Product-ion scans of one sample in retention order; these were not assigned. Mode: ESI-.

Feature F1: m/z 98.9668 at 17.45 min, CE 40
 m/z (Th) Abundance
  55.0283        80
  60.0576        84
  69.0244        85
  73.0504        84
  73.0845        86
  78.1013        90
  79.9014        88
  81.8848        83
  92.9073        77
  95.9777       100

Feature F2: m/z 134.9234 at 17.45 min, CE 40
 m/z (Th) Abundance
  90.9331       100
 107.0504        82
 116.9941        85
 121.1246        84

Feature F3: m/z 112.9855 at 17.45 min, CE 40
 m/z (Th) Abundance
  68.9960       100
  77.2639        28
  85.6539        25
 100.8847        29

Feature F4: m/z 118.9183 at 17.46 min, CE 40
 m/z (Th) Abundance
  73.9318         6
 101.9243        22
 102.9236         6
 118.9183       100

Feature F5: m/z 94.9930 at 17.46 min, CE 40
 m/z (Th) Abundance
  76.9701       100
  78.9591        16
  94.9932        23

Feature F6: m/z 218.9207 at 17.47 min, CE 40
 m/z (Th) Abundance
  76.9797         5
  78.9591       100

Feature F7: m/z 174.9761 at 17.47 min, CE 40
 m/z (Th) Abundance
  78.9591        46
 156.9462       100

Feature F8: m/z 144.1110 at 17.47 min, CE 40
 m/z (Th) Abundance
  55.1989        94
  68.2945        96
  86.9432       100
  89.8211        90
 108.9084        99
 109.4043        84
 114.7285        87

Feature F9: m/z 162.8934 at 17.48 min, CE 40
 m/z (Th) Abundance
  56.9955        13
  89.0427         4
  96.0705         3
 116.9206         7
 122.9675        10
 145.8901         5
 162.8936       100

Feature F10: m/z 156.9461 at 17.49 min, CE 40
 m/z (Th) Abundance
  78.9590       100
 156.9462        78

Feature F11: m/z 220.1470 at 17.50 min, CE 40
 m/z (Th) Abundance
  55.0363         1
  55.0389         1
  55.0444         2
  55.0469         1
 148.0526         7
 205.1236        24
 220.1478       100

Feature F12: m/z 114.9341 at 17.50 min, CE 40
 m/z (Th) Abundance
  71.0123         4
  97.9312        27
 114.9341       100

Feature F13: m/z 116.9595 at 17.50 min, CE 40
 m/z (Th) Abundance
  99.9258       100

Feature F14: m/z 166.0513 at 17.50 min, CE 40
 m/z (Th) Abundance
  79.9574        59
  80.9653         5
 136.0529         3
 166.0542       100

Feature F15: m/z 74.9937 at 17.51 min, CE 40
 m/z (Th) Abundance
  59.9671        43
  73.0296         4
  74.9904        15
  74.9943       100

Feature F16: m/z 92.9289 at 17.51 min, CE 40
 m/z (Th) Abundance
  65.0396        68
  73.0114        12
  74.9908        32
  76.9875        27
  92.9291       100

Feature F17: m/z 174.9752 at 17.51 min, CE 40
 m/z (Th) Abundance
  78.9590        41
 156.9462       100

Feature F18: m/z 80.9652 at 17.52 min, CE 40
 m/z (Th) Abundance
  70.8825         5
  78.9590        37
  80.9653       100

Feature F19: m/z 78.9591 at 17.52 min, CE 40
 m/z (Th) Abundance
  78.9190         1
  78.9591       100

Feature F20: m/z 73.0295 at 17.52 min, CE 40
 m/z (Th) Abundance
  73.0295       100

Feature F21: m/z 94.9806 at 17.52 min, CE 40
 m/z (Th) Abundance
  77.9695       100

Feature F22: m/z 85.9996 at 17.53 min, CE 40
 m/z (Th) Abundance
  61.7849        17
  85.9996       100

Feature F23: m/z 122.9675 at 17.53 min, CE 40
 m/z (Th) Abundance
  64.2554       100

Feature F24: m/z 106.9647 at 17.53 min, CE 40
 m/z (Th) Abundance
  51.5331        19
  76.2230        21
  76.9796        44
  78.9594       100
  82.5308        21

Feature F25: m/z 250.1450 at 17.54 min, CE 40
 m/z (Th) Abundance
  78.9590        27
 178.0509         9
 214.9262         4
 216.8509        12
 231.8742        25
 232.8720         9
 234.1132         3
 250.1452       100

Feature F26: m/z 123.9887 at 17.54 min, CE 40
 m/z (Th) Abundance
  64.4305        69
  75.1448        79
  77.2233        71
  78.9593       100
 105.5640        81

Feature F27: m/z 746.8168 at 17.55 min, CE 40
 m/z (Th) Abundance
  78.9587        15
  98.8744        13
 156.9460        75
 174.9568       100
 179.8445        14
 206.1788        13
 227.8939        30
 262.2604        12
 304.2554        19
 339.3153        12
 394.8785        37
 408.0562        13
 494.1105        14
 521.4667        13
 553.9394        13

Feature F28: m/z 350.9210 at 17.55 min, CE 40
 m/z (Th) Abundance
  78.9589        22
 156.9462        82
 174.9568       100

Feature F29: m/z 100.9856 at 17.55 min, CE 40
 m/z (Th) Abundance
  56.9956       100
  60.9929        43

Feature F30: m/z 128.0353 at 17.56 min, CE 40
 m/z (Th) Abundance
  94.3361        58
  95.8652        58
  98.0504        62
 128.0355       100

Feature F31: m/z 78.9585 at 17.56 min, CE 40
 m/z (Th) Abundance
  78.9188         1
  78.9591       100

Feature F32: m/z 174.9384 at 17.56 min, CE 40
 m/z (Th) Abundance
  78.9590        44
 156.9461       100

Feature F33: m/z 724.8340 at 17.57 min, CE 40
 m/z (Th) Abundance
  78.9592        11
 133.0613         9
 156.9464        61
 174.9567       100
 372.8988        33
 582.1628        11
 674.2411        10

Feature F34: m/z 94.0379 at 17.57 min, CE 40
 m/z (Th) Abundance
  66.0346         8
  70.0233         4
  76.9701        25
  94.0379       100

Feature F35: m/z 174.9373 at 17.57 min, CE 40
 m/z (Th) Abundance
  78.9590        44
 156.9462       100

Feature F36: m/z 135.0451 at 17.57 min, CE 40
 m/z (Th) Abundance
 119.0366        45
 135.0447       100

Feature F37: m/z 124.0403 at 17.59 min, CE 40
 m/z (Th) Abundance
  54.7447        32
  65.4533        28
  72.1184        28
  78.9590        41
  94.0298        32
  96.8257        28
 124.0404       100

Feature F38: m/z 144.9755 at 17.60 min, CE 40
 m/z (Th) Abundance
  69.4146       100
 134.4332        92

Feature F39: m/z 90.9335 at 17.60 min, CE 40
 m/z (Th) Abundance
  59.9671         5
  74.9908       100
  90.9335        39

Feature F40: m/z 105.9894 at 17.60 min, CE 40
 m/z (Th) Abundance
  59.9963       100
  61.0732        28
  78.9589        34
  96.0428        35

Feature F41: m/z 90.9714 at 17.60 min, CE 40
 m/z (Th) Abundance
  59.9671         6
  74.9907       100

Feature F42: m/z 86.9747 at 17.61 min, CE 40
 m/z (Th) Abundance
  78.9591       100

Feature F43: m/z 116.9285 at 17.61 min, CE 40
 m/z (Th) Abundance
  55.8793         6
  73.9339         6
 100.9258       100

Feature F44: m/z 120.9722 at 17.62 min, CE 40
 m/z (Th) Abundance
  93.0347        35
  94.9930       100
 120.9723        22

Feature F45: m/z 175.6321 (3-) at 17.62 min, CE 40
 m/z (Th) Abundance
  78.9591        21
 156.9461         7
 157.9497       100

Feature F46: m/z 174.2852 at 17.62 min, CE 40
 m/z (Th) Abundance
  78.9590        41
 156.9461       100

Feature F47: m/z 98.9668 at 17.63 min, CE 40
 m/z (Th) Abundance
  53.7084       100
  59.9596        93

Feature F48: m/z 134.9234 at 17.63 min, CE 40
 m/z (Th) Abundance
  68.0170        91
  95.8935       100

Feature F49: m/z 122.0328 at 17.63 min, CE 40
 m/z (Th) Abundance
  50.5348        71
  62.7865        82
  67.3089        73
  85.7903        82
 112.2526        84
 115.6406        91
 117.3832       100
 118.9345        74

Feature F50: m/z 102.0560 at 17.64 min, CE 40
 m/z (Th) Abundance
  61.4830        75
  72.7970        66
  73.0295        74
 102.0565       100

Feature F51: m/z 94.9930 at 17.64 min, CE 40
 m/z (Th) Abundance
  76.9701       100
  78.9591        18
  94.9932        25

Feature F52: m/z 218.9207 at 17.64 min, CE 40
 m/z (Th) Abundance
  76.9797         7
  78.9591       100
 203.1454         5

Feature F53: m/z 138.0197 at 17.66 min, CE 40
 m/z (Th) Abundance
  64.8618        43
  78.1813        41
 109.0249       100

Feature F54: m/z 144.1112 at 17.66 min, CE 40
 m/z (Th) Abundance
  58.2018        87
  92.4674        83
 122.8290       100

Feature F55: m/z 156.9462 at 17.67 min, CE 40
 m/z (Th) Abundance
  78.9591       100
 156.9462        85

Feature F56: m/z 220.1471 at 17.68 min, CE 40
 m/z (Th) Abundance
  55.0364         1
  55.0444         1
  55.0469         2
  90.0646         1
 148.0532         8
 205.1235        30
 220.1477       100

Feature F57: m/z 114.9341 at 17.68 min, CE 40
 m/z (Th) Abundance
  77.9148         4
  97.9314        29
 101.8822         3
 114.9341       100

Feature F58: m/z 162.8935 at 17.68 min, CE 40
 m/z (Th) Abundance
  56.9955         7
  64.9237         2
  81.9485         2
  89.0428         4
  93.8605         3
 116.9210        10
 122.9678         5
 145.8912         7
 147.0311         3
 162.8936       100

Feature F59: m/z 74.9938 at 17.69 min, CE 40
 m/z (Th) Abundance
  54.9860         3
  59.9671        35
  69.7578         3
  72.5611         4
  74.9943       100

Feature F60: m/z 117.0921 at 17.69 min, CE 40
 m/z (Th) Abundance
  99.9259       100

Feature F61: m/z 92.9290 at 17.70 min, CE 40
 m/z (Th) Abundance
  65.0396        67
  74.9908        34
  76.9875        12
  92.9291       100

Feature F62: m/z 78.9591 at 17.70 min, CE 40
 m/z (Th) Abundance
  78.9190         1
  78.9591       100

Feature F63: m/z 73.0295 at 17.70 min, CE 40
 m/z (Th) Abundance
  54.0042         3
  57.0615         4
  57.5788         3
  73.0295       100

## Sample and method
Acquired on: Thermo Q Exactive HF-X Orbitrap
Run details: run type: pooled QC; method: negative ion data-dependent MS/MS; chromatography: HILIC; SeQuant ZIC- pHILIC (150 x 2.1mm,5um); material: Blood (serum)
Dataset: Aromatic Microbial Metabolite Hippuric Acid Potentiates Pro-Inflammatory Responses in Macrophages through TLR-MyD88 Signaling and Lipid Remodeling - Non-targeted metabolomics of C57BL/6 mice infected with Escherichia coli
